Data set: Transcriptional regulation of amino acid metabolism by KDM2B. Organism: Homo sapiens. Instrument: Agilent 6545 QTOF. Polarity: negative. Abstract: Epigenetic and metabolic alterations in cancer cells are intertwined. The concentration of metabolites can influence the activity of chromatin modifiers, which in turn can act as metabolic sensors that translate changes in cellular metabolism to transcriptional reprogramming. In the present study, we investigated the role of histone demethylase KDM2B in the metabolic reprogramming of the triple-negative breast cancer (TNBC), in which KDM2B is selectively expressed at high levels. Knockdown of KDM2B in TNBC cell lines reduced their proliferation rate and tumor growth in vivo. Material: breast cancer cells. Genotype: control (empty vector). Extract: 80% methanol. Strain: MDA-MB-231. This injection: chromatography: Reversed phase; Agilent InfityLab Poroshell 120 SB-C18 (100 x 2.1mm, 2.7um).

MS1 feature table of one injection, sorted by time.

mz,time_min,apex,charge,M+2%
274.0609,8.81,3.7e4,-,-
180.9882,8.82,1.2e5,1,-
267.0105,8.82,5.1e4,-,-
372.2141,8.83,7.7e4,-,-
674.3532,8.84,8.5e4,1,-
364.1884,8.86,3.4e5,1,3
224.9180,8.87,1.7e5,-,-
270.1168,8.87,4.7e4,-,-
566.3103,8.88,1.8e5,1,5
170.9863,8.89,4.5e4,-,-
303.0566,8.89,4.1e4,-,-
928.4860,8.90,3.6e4,2,-
724.8985,8.92,7.1e4,2,-
721.2974,8.93,8.3e4,1,10
410.1890,8.95,4.4e4,-,-
458.1066,8.96,2.0e5,1,9
202.0376,8.96,8.4e4,-,-
897.9313,8.96,3.6e4,2,-
173.0447,8.97,9.3e4,-,-
257.0056,8.97,5.4e4,-,-
222.0769,8.97,3.9e4,-,-
229.1078,8.98,1.4e5,-,-
192.9886,8.99,1.2e5,-,-
206.0326,8.99,3.8e4,-,-
256.1551,9.00,6.4e4,-,-
184.0162,9.00,3.6e4,-,-
137.0232,9.01,1.9e5,-,-
274.1123,9.01,9.6e4,-,-
662.3330,9.01,8.5e4,2,-
321.0178,9.01,5.1e4,-,-
479.1971,9.03,8.4e4,1,-
191.0340,9.03,5.0e4,-,-
264.0367,9.05,6.8e4,-,-
235.0407,9.06,5.4e4,-,-
321.0569,9.06,5.4e4,-,-
98.9476,9.06,3.8e4,-,-
379.0972,9.08,1.4e5,1,-
534.2927,9.08,1.2e5,1,8
315.1447,9.08,9.4e4,1,-
385.2464,9.08,4.6e4,1,-
372.1563,9.08,3.9e4,-,-
173.0810,9.09,8.9e4,-,-
660.3045,9.09,5.6e4,1,-
336.9937,9.09,4.3e4,-,-
712.3118,9.11,3.0e5,2,-
697.3443,9.11,1.5e5,2,-
526.7219,9.11,5.0e4,2,-
616.2422,9.12,7.6e4,2,-
342.2395,9.15,2.8e5,1,-
378.2167,9.15,3.7e4,-,-
176.9972,9.16,1.3e5,-,-
510.2545,9.16,3.7e4,1,-
478.2433,9.17,1.1e5,1,30
1078.0461,9.18,1.4e5,2,-
231.0871,9.18,1.1e5,-,-
164.9264,9.18,9.7e4,-,-
289.1292,9.19,5.6e4,-,-
934.1476,9.20,8.6e4,3,-
349.1773,9.20,5.6e4,-,-
710.3215,9.20,5.5e4,1,-
100.0753,9.23,6.5e4,-,-
513.1559,9.24,1.2e5,1,-
192.0481,9.25,5.2e4,-,-
173.0810,9.26,1.5e5,-,-
256.1552,9.26,5.8e4,-,-
795.3180,9.27,6.1e4,2,-
171.1019,9.27,4.0e4,-,-
759.1819,9.28,3.5e5,1,18
601.2987,9.28,8.6e4,1,-
1116.0549,9.28,5.0e4,2,-
779.4329,9.28,4.2e4,1,-
259.1185,9.29,5.5e4,-,-
518.2991,9.29,4.1e4,1,-
443.1974,9.31,5.5e4,1,-
247.0007,9.32,2.0e5,-,-
351.0086,9.32,8.1e4,-,-
142.9897,9.33,3.8e4,-,-
353.0244,9.33,3.7e4,-,-
297.0365,9.34,3.6e4,-,-
179.0342,9.36,4.8e4,-,-
313.0119,9.36,3.8e4,-,-
283.0210,9.37,5.4e4,-,-
513.1558,9.39,1.6e5,1,-
754.8545,9.39,9.0e4,2,-
243.1235,9.40,8.0e4,-,-
258.1714,9.40,7.6e4,-,-
375.1000,9.40,4.9e4,1,-
419.0895,9.40,4.6e4,1,-
345.0858,9.40,4.2e4,-,-
447.2626,9.41,4.9e4,1,-
209.0035,9.42,1.4e5,-,-
293.0066,9.42,6.5e4,-,-
400.1641,9.42,6.3e4,-,-
297.1348,9.42,7.4e4,-,-
521.2611,9.42,7.3e4,1,-
281.0054,9.42,4.2e4,-,-
244.1551,9.42,4.1e4,-,-
479.1608,9.43,7.7e4,1,-
356.2559,9.44,5.5e4,1,-
493.2676,9.44,4.5e4,1,-
